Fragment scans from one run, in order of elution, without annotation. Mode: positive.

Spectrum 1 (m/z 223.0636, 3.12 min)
209.0135:999 200.0873:231 131.0580:259 106.1069:219 70.0474:228

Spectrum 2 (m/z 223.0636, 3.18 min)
209.0125:999 207.9671:298 164.1662:299 127.0165:226 110.9946:207 81.0254:223

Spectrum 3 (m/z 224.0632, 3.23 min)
209.0135:999 165.9677:526 68.9021:538 64.9159:568

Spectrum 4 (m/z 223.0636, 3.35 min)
189.9844:835 186.0485:712 140.1381:651 136.0493:706 91.0580:999 73.0758:721

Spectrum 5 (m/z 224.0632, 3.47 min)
215.0307:933 169.8846:893 164.0667:999 52.0424:855

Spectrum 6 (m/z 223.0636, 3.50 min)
209.0133:999 167.1202:263 112.0730:216 52.9642:218 50.9474:220

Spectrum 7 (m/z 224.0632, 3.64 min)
210.1010:733 209.0129:999 196.9344:659 196.1462:640 167.0308:718 162.8751:686 122.8639:751 91.9313:767 91.0891:681 88.8685:768 84.9990:669 55.9707:655

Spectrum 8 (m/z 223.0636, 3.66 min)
209.0133:999 205.8015:222 196.7755:250 162.8289:242 162.0796:279 150.8582:255 123.0739:198 104.0780:226 87.0410:247

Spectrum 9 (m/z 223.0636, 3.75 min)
209.0127:999 98.9691:266 76.1092:252 67.0521:264

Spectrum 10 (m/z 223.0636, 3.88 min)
209.0133:999 205.8675:471 184.1975:416 149.0234:490 130.8741:442 54.0069:460

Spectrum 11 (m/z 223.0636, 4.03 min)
209.0126:999 129.9078:558 122.8858:562 73.9305:589

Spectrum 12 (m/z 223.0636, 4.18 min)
209.0132:999 180.8507:522 61.9442:551

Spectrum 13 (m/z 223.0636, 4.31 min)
209.0134:999 172.2122:742 109.9049:692 108.8933:702

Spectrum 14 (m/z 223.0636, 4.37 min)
209.0130:226 173.5208:999 155.1581:162 104.4559:143 94.5435:166 88.7093:153 86.6426:137 76.9705:150 71.4845:145 51.8446:129

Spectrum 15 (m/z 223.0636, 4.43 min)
209.0134:384 194.6651:326 173.5279:242 173.5207:999 110.3022:247 109.9137:281 100.7753:222 99.5331:270 65.1260:248 60.3319:238 50.8361:225

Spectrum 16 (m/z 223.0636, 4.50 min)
209.0129:190 198.6997:156 173.5224:999 81.8716:144 66.7215:153 65.4055:156 61.4130:148 52.7743:129

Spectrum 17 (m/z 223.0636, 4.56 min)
209.0134:999 197.8352:471 119.0383:528 66.9970:495

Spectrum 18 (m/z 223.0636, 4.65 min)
173.5231:999 172.4478:88 117.2793:81 96.2843:93 74.6825:97 61.8958:81 56.6735:74 56.1710:80 55.2031:96 54.6047:78

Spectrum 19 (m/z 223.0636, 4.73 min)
216.0115:917 194.8025:895 193.1339:957 189.1445:932 181.9512:919 102.0163:999 94.8977:842

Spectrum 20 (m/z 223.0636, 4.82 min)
197.7677:745 158.0043:738 149.0245:999 63.9769:669 63.0410:704 52.9753:751

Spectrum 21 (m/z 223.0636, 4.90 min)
192.7853:988 165.1612:858 143.9153:999 104.1225:810 93.0708:894 92.0358:879 90.9602:987 88.8904:893 70.9478:874

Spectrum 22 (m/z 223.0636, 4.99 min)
209.0130:999 194.8616:775 134.1032:691 90.1218:712 90.0964:679 72.0373:758

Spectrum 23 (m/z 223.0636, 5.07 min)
209.0126:137 203.5107:156 173.5265:999 173.5172:314 150.5501:137 143.2111:146 141.2360:127 117.5448:145 113.2826:137 81.8676:151 76.7447:149 74.3968:131 56.1897:150 51.4582:137

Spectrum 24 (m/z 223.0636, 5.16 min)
209.0136:999 165.9385:950 162.0445:831 147.9984:766 120.8740:864 66.9270:817 55.0292:772

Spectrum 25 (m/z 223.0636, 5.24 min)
209.0131:999 152.1693:835 120.9250:882 119.8757:806 64.9671:780 63.8846:970 52.0589:755

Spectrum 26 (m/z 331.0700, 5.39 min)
221.0335:220 217.0387:24 204.0261:27 203.0230:999 185.0124:693 167.0018:111 159.0331:137 141.0225:142

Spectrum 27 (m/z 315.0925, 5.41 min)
297.0820:72 279.0722:87 271.1028:65 269.0870:76 254.0948:57 253.0924:538 251.0769:77 235.0818:136 228.1148:58 227.1131:743 225.0974:112 210.1042:69 209.1026:852 205.0560:892 188.0466:69 187.0454:999 161.0662:161 143.0556:233

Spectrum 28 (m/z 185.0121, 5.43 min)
176.2074:418 159.0339:999 157.9387:498 157.0185:599 141.0232:940 139.0076:658 119.8483:560 88.9851:519

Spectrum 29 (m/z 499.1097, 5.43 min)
407.1451:24 401.9986:20 392.8038:24 373.0149:23 371.0514:229 354.0588:26 353.0541:895 335.0438:45 292.2201:21 255.7594:22 243.0155:151 225.0049:999 206.9942:395 202.1103:23 169.0486:27 50.0787:22

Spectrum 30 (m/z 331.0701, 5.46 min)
221.0335:238 217.0386:76 203.0229:999 199.0278:37 185.0124:446 177.0439:34 167.0021:20 159.0331:181 141.0224:23

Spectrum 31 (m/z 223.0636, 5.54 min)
176.0248:999 139.9841:859 112.8919:827 106.9163:853 89.9539:809 86.0646:902 79.9790:792 74.0548:883

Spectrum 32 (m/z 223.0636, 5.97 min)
142.9070:616 118.9017:652 84.9603:999 67.0502:539 64.9326:573 60.0004:569

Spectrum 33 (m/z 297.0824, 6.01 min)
283.0325:999 268.8423:226 267.0013:296 188.0096:222 103.9762:164 79.0055:172 66.0811:181 54.9027:165

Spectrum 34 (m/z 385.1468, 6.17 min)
385.1472:999 333.0103:64 237.2366:57 224.0742:54 213.0737:885 206.9980:60 195.0630:620

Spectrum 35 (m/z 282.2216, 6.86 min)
282.2217:999 134.0967:442 116.9887:54 106.8981:54

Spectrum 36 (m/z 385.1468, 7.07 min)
385.1482:238 367.1399:82 213.0735:546 195.0631:999 145.9148:78

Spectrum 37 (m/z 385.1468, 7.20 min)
385.1492:81 359.7870:63 213.0735:450 195.0628:999

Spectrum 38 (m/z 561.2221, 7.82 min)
388.1365:44 387.1331:601 369.1225:23 249.0648:217 245.0699:43 232.0577:35 231.0544:999 213.0436:201

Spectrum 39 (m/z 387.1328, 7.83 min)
249.0648:192 245.0699:40 232.0577:32 231.0544:999 213.0437:521 195.0331:58

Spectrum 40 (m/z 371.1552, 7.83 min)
371.1557:128 353.1448:195 335.1336:27 325.1490:33 309.1555:53 307.1394:23 291.1453:35 247.1028:25 234.0892:38 233.0872:531 229.0926:39 216.0785:64 215.0767:999 197.0661:143

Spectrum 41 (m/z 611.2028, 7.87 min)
437.1005:199 241.0424:125 219.0606:999

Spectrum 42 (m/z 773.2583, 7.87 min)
497.2255:23 452.0565:23 443.0912:518 426.0862:38 425.0801:999

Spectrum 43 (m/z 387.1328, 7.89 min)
249.0649:218 245.0702:40 232.0578:34 231.0542:999 227.0594:22 213.0437:518 195.0331:60

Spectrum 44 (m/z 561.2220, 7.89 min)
433.1259:25 388.1370:25 387.1331:720 249.0649:250 245.0701:40 231.0543:999 213.0453:160 173.9892:23

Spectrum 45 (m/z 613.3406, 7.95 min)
613.3410:999 446.2085:41 337.3258:36 315.1812:35 304.7538:46 267.1585:35 262.1035:40 238.1219:35 133.0252:38

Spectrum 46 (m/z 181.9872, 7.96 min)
102.9712:125 90.9486:42 84.9605:999

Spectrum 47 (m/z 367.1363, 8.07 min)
367.1370:700 349.7566:32 195.0630:999 182.1788:30 63.0714:28

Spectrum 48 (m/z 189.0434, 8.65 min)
148.9157:60 123.9671:67 84.9600:999 65.0017:53 55.0502:56

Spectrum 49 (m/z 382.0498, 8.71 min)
278.0400:28 250.0463:162 223.0288:47 203.9882:83 194.0041:87 175.9934:95 131.0494:999 103.0550:64

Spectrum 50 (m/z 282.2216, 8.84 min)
282.2217:999 228.0684:68 211.1371:81 134.0965:499 114.9619:71 112.1022:50 108.9761:68 94.1157:59 53.0223:52 52.0664:54

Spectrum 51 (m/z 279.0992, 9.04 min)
279.0958:226 276.9647:35 219.0569:370 204.9348:61 194.9502:51 176.9401:155 157.0038:30 149.0235:999 102.9712:47 84.9603:73 80.9486:146 58.0171:31

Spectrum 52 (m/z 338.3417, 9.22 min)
297.1017:479 279.0908:999 261.0813:145 177.1323:38 113.1306:36 109.0797:39 95.0865:51 71.0776:45 69.9633:43

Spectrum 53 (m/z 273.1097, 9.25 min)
245.1080:266 228.1347:64 227.0970:94 177.0445:142 176.0369:104 102.9712:77 90.9774:80 84.9600:999 78.0903:61 50.9961:57

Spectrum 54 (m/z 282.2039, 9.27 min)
251.1829:54 250.1781:999 211.1371:22 134.0976:151 84.9605:22

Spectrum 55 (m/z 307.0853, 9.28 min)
297.1015:308 279.0908:999 215.9302:51 171.0300:43 124.0319:45 84.9604:56 61.8974:40

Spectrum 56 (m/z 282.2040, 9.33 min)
279.9453:43 256.8892:35 250.1779:999 230.8775:38 211.1372:64 134.0967:340 114.9622:42

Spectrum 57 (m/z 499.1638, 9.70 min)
471.1700:255 453.1588:417 365.0938:195 319.0863:97 295.0864:236 277.0746:497 259.0645:479 251.0591:334 233.0485:327 203.0244:138 185.0124:977 161.0123:435 158.9642:361 143.0017:999 124.9912:535 116.9861:221 98.9762:594 90.9774:381

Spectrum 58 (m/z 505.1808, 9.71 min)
438.1978:113 437.1939:999 437.1619:21

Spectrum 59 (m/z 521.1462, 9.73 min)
460.0077:282 416.0697:281 382.4361:233 277.3109:260 248.7827:328 248.0545:264 220.9362:305 192.9796:999 179.1729:228 59.9219:265

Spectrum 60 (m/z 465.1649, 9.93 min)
465.1654:999 454.2842:9 305.9790:9 239.7679:10 231.9299:10 105.9992:9 90.9772:17

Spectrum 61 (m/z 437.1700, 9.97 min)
437.1723:999 345.8430:51 303.1227:228 271.9420:54 139.9948:54 129.1491:53 90.9773:124 69.0787:49 61.9934:56

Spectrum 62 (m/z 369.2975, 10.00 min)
369.2979:999 324.0778:122 300.0726:121 163.0803:123 138.8597:127 90.9774:163

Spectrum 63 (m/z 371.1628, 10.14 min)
371.1648:999 280.1612:583 208.8340:607 128.9648:529 107.1245:595 90.9773:879 79.1121:580 67.8835:577

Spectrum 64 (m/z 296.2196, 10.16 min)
254.3189:526 113.8941:574 97.0525:501 88.0765:593 84.9604:999 59.9263:491

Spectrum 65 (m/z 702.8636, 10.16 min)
446.4716:60 417.8170:73 394.2170:62 288.9234:78 265.2242:62 226.9516:999 220.9364:92 192.1869:62 158.9643:572 93.0978:70 90.9769:487

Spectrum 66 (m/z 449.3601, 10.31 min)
449.3603:999 441.4983:77 309.2066:379 309.1880:74 242.8591:65 235.7742:65 188.0036:63 159.9667:56 134.0664:71 129.8836:66 90.9775:271

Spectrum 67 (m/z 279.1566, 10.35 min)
272.8380:23 250.9400:30 232.9285:26 227.1553:25 219.0571:565 214.9186:40 204.9348:142 203.9039:28 201.0481:150 186.9243:112 176.9399:139 176.2184:24 158.9281:234 157.8983:27 149.0235:999 84.9600:245 80.9485:109 57.0534:23

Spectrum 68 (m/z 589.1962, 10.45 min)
589.1964:999 526.4127:42 424.1250:43 298.8491:39 220.2160:42 205.7889:44 90.9775:145 82.9570:35

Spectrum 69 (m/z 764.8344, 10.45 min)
747.0559:39 682.2173:37 551.4420:44 374.9924:33 288.9222:999 257.2116:46 220.9346:335 158.9646:39 131.1478:30 111.1170:30 90.9774:166 67.9225:32

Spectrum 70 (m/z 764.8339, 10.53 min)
751.7817:37 724.1014:36 496.4022:38 326.3600:30 288.9221:999 236.9330:38 220.9345:358 220.9237:53 171.7856:34 158.9670:30 135.9314:34 90.9776:197 78.0158:35 70.0657:33

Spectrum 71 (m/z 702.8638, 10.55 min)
684.7353:45 672.4929:40 495.3527:42 350.8951:65 300.8695:43 288.9247:65 226.9519:999 220.9354:49 173.8519:42 158.9643:504 136.1039:41 90.9775:358 81.9049:34

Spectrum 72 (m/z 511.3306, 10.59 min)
361.1901:81 357.1955:54 344.1834:59 343.1795:799 325.1687:247 221.0334:300 220.9350:58 217.0387:66 204.0261:22 203.0229:999 185.0124:297 167.0020:20 158.9642:20 90.9769:90

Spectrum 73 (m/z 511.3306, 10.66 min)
361.1901:110 357.1952:68 344.1834:50 343.1797:814 325.1687:250 221.0335:264 220.9343:38 217.0386:68 203.0229:999 185.0124:354 167.0022:21 90.9770:75

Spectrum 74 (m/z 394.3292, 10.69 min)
364.1401:999 151.9431:805 109.8579:863 55.0096:839

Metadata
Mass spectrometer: Thermo Fusion
Run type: standard
Material: metabolite standards
Title: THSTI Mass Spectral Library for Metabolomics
